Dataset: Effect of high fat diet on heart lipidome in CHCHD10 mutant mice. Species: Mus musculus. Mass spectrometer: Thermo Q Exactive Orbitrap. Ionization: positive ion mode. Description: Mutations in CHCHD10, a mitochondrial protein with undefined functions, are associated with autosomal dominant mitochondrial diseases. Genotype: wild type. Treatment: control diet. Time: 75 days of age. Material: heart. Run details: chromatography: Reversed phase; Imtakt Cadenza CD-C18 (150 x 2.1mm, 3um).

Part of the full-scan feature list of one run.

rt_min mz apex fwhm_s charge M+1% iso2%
0.09 281.1966 1.4e7 5 1 15 -
1.83 588.1092 7.7e6 7 1 19 6
1.85 348.0696 9.1e7 5 1 10 2
1.85 357.2488 8.7e6 7 1 20 2
1.87 258.1096 3.5e7 5 1 9 -
1.91 296.0653 3.2e7 7 1 9 7
1.91 280.0914 1.0e7 7 1 8 -
1.91 370.0516 9.0e6 8 1 10 -
1.91 386.0254 6.9e6 9 1 10 7
1.96 348.9296 6.9e6 6 1 5 22
2.00 263.1457 1.7e7 8 1 9 1
2.00 307.0433 1.0e7 10 1 12 7
2.04 268.1034 2.5e7 8 1 11 -
2.76 443.2323 2.0e7 15 1 30 5
3.29 376.2585 1.3e8 10 1 22 3
3.29 477.3789 9.5e7 10 1 29 5
3.29 393.2849 7.0e7 10 1 22 3
3.29 463.3631 2.9e7 10 1 27 4
3.29 436.3159 1.5e7 10 1 26 4
3.97 430.2734 5.8e7 9 1 31 5
5.02 568.3388 8.8e7 7 1 34 6
5.20 448.3412 7.9e6 8 1 29 5
5.24 544.3388 7.2e7 7 1 31 5
5.24 526.2919 2.3e7 7 1 30 5
5.26 494.3231 7.8e6 11 1 28 5
5.36 520.3390 4.4e7 8 1 30 5
5.43 502.2919 7.6e6 7 1 29 6
5.55 520.3392 7.9e7 8 1 29 6
5.55 542.3208 6.8e6 6 1 30 -
5.69 570.3548 9.2e6 7 1 33 7
5.88 400.3416 8.3e6 7 1 25 3
5.94 496.3393 4.6e7 8 1 27 5
6.02 426.3569 6.8e6 8 1 28 4
6.10 544.3366 8.0e6 6 1 28 -
6.12 522.3545 9.4e7 7 1 29 5
6.17 496.3389 9.7e8 8 1 27 5
6.17 518.3207 6.6e7 8 1 26 4
6.17 991.6698 5.2e7 7 1 55 16
6.17 534.2945 2.1e7 8 1 27 7
6.17 1013.6517 2.0e7 7 1 57 17
6.27 1024.7289 9.2e6 7 1 53 19
6.29 529.3982 4.9e8 8 1 28 5
6.29 551.3800 3.7e7 8 1 29 6
6.29 528.3922 3.1e7 8 - - -
6.29 567.3538 1.3e7 8 1 28 9
6.29 1057.7888 1.1e7 6 1 59 17
6.31 522.3548 1.6e8 8 1 30 5
6.33 544.3361 1.4e7 9 1 28 6
6.39 454.2918 1.2e7 7 1 24 4
6.50 487.3516 6.4e7 8 1 25 4
6.50 509.3335 1.1e7 8 1 24 4
6.54 480.3081 1.1e7 8 1 27 5
6.58 480.3442 1.2e7 8 1 28 4
6.68 654.3308 5.5e7 8 1 37 8
6.68 637.3043 4.6e7 8 1 37 7
6.68 682.3621 2.8e7 8 1 39 9
6.68 738.4243 9.2e6 8 1 48 10
6.76 510.3550 7.3e6 9 1 30 5
6.99 428.3735 7.6e6 9 1 28 4
7.17 524.3710 2.1e7 9 1 29 6
7.47 524.3705 8.3e8 8 1 29 5
7.47 546.3519 6.9e7 10 1 28 5
7.47 1047.7326 3.3e7 7 1 61 21
7.47 1069.7145 1.6e7 7 1 60 17
7.49 562.3258 2.0e7 10 1 32 7
7.79 482.3238 2.7e7 8 1 26 4
7.91 696.5254 8.4e6 10 1 39 10
8.06 652.4996 9.6e6 9 1 37 9
8.22 608.4732 7.7e6 10 1 37 8
8.36 885.3668 7.2e6 9 1 58 19
12.44 338.3411 5.7e7 10 1 24 3
12.44 675.6751 2.4e7 10 1 48 13
12.50 832.5109 6.7e6 12 1 52 15
12.62 828.5526 7.9e6 26 1 54 15
13.01 878.5679 1.7e7 11 1 59 18
13.50 778.5368 2.3e7 13 1 50 -
13.62 780.5508 8.4e6 14 1 49 14
13.64 854.5674 3.7e7 12 1 55 17
13.72 804.5519 6.3e7 19 1 52 15
14.14 701.5572 2.9e7 13 1 44 13
14.16 868.5227 1.8e7 17 1 59 24
14.16 754.5361 1.7e7 12 1 45 13
14.18 852.5482 7.2e7 16 1 52 15
14.19 830.5671 1.6e9 14 1 53 16
14.25 834.5253 7.8e6 13 1 53 18
14.35 876.5568 1.7e7 12 1 50 17
14.35 599.5019 1.6e7 12 1 40 11
14.35 859.5300 8.4e6 12 1 58 20
14.37 881.5123 9.4e6 12 1 51 14
14.39 780.5516 7.3e7 15 1 49 13
14.45 812.5192 6.8e6 12 1 50 -
14.50 902.5727 2.3e7 13 1 52 17
14.50 625.5176 1.7e7 13 1 45 11
14.50 907.5282 1.2e7 14 1 51 17
14.50 885.5464 9.0e6 13 1 53 17
14.52 804.5517 4.3e7 12 1 50 -
14.52 762.5054 2.6e7 12 1 46 13
14.54 730.5364 2.8e7 14 1 48 12
14.58 880.5829 9.5e6 12 1 59 20
14.76 792.5523 3.1e7 14 1 50 13
14.82 856.5826 2.9e7 14 1 55 17
14.84 756.5522 7.2e7 22 1 47 13
14.86 806.5678 6.1e8 13 1 50 14
14.86 828.5489 3.8e7 13 1 51 -
14.86 844.5232 9.7e6 13 - - -
14.91 601.5180 6.9e6 12 1 42 8
14.99 818.5668 1.5e7 16 1 52 17
15.01 832.5820 4.6e7 13 1 53 15
15.03 780.5524 4.8e7 14 1 47 -
15.05 788.5210 1.3e8 13 1 50 14
15.05 810.5009 2.3e7 14 1 49 14
15.09 689.5579 2.8e7 12 1 43 10
15.22 738.5059 1.2e7 13 1 47 14
15.32 782.5681 3.1e8 13 1 48 13
15.32 804.5496 2.2e7 14 1 46 -
15.32 814.5724 1.2e7 13 1 55 15
15.34 570.5464 1.5e7 13 1 38 8
15.34 847.6016 9.5e6 13 1 44 12
15.34 852.5570 7.8e6 13 1 50 -
15.42 768.5529 1.7e7 13 1 47 14
15.46 882.5991 8.3e6 13 1 61 19
15.48 575.5028 1.4e7 13 1 40 8
15.48 764.5425 9.6e6 12 1 47 12
15.48 769.4989 6.7e6 12 1 46 12
15.52 719.5689 2.9e7 14 1 44 11
15.52 531.4073 1.3e7 22 1 34 5
15.63 794.5679 1.1e7 16 1 46 16
15.73 755.5552 2.7e7 14 - - -
15.73 764.5210 2.7e7 12 1 49 13
15.73 858.5988 1.6e7 12 1 56 17
15.75 756.5540 5.7e7 13 1 42 11
15.81 854.5646 1.6e7 8 1 53 -
15.83 744.5521 1.4e7 9 1 44 14
15.87 828.5492 5.7e7 29 1 59 -
15.87 844.5245 1.3e7 9 1 48 21
15.94 807.4912 2.0e7 16 - - -
15.94 806.4447 6.9e6 17 - - -
15.98 806.5682 6.9e9 16 1 51 15
16.04 570.5465 3.2e7 11 1 41 8
16.04 759.5874 1.5e7 11 1 43 -
16.12 911.5605 8.8e6 12 1 67 21
16.14 832.5827 1.0e9 13 1 53 15
16.14 928.5894 2.6e7 12 1 54 21
16.14 651.5337 1.6e7 12 1 49 -
16.14 740.5206 1.0e7 13 - - -
16.21 854.5640 1.7e7 12 1 56 19
16.23 772.5260 3.5e7 12 1 50 14
16.33 706.5365 1.9e8 12 1 42 11
16.33 725.5553 3.7e7 9 1 45 13
16.33 741.5286 7.8e6 9 1 44 14
16.39 703.5741 1.4e9 12 1 43 10
16.40 858.5988 3.9e7 12 1 55 17
16.42 703.5098 7.4e6 12 1 55 -
16.44 858.5256 1.5e7 10 1 55 18
16.46 836.5418 4.9e8 11 1 53 16
16.46 651.5340 1.2e7 11 1 45 -
16.48 732.5527 2.9e8 13 1 44 11
16.48 738.6458 2.1e8 10 1 45 11
16.50 737.6399 9.0e6 11 - - -
16.54 804.5498 2.3e7 10 1 52 -
16.56 782.5092 1.9e7 11 1 47 22
16.60 782.5684 5.1e9 14 1 49 14
16.65 627.5338 3.4e8 11 1 46 -
16.65 887.5628 1.8e8 13 1 50 18
16.65 909.5447 8.0e6 15 - - -
16.69 904.5892 3.7e8 13 1 53 17
16.71 808.5832 1.9e9 11 1 50 15
16.71 729.5895 1.2e8 14 1 49 13
16.71 820.5831 1.6e7 15 1 55 17
16.73 930.6044 7.0e6 13 1 49 -
16.75 764.5216 1.2e9 10 1 48 13
16.75 623.5031 1.8e7 10 1 41 13
16.77 786.5024 7.7e6 11 1 55 20
16.79 835.6022 3.7e7 16 - - -
16.83 748.5260 6.9e6 11 - - -
16.84 812.5166 9.8e6 6 1 39 -
16.86 790.5375 1.0e9 11 1 51 14
16.86 649.5184 1.2e7 10 1 50 -
16.92 790.5722 1.2e9 13 1 53 15
16.94 758.5685 3.3e9 14 1 47 13
16.94 780.5511 1.4e7 18 1 38 -
16.98 880.5897 2.8e7 10 1 55 16
17.00 812.5422 1.2e8 13 1 48 16
17.00 603.5340 3.7e7 11 1 42 11
17.00 863.5631 1.6e7 10 1 52 19
17.02 766.5579 8.3e7 11 1 45 13
17.04 577.5183 1.6e8 11 1 42 8
17.04 749.5325 3.3e7 11 1 43 14
17.05 784.5837 1.7e9 13 1 49 14
17.05 816.5880 1.6e8 13 1 57 -
17.05 820.5829 1.4e8 11 1 52 16
17.05 838.5567 1.9e7 13 1 50 13
17.05 846.5985 1.0e7 13 1 66 16
17.09 816.5541 9.1e6 10 1 49 14
17.19 796.5817 1.7e7 10 1 50 15
17.21 705.5895 1.1e8 10 1 46 12
17.25 814.5735 7.5e6 8 1 56 -
17.25 762.5029 7.3e6 9 1 50 -
17.27 792.5888 7.8e8 10 1 51 14
17.27 740.5215 2.3e8 10 1 47 12
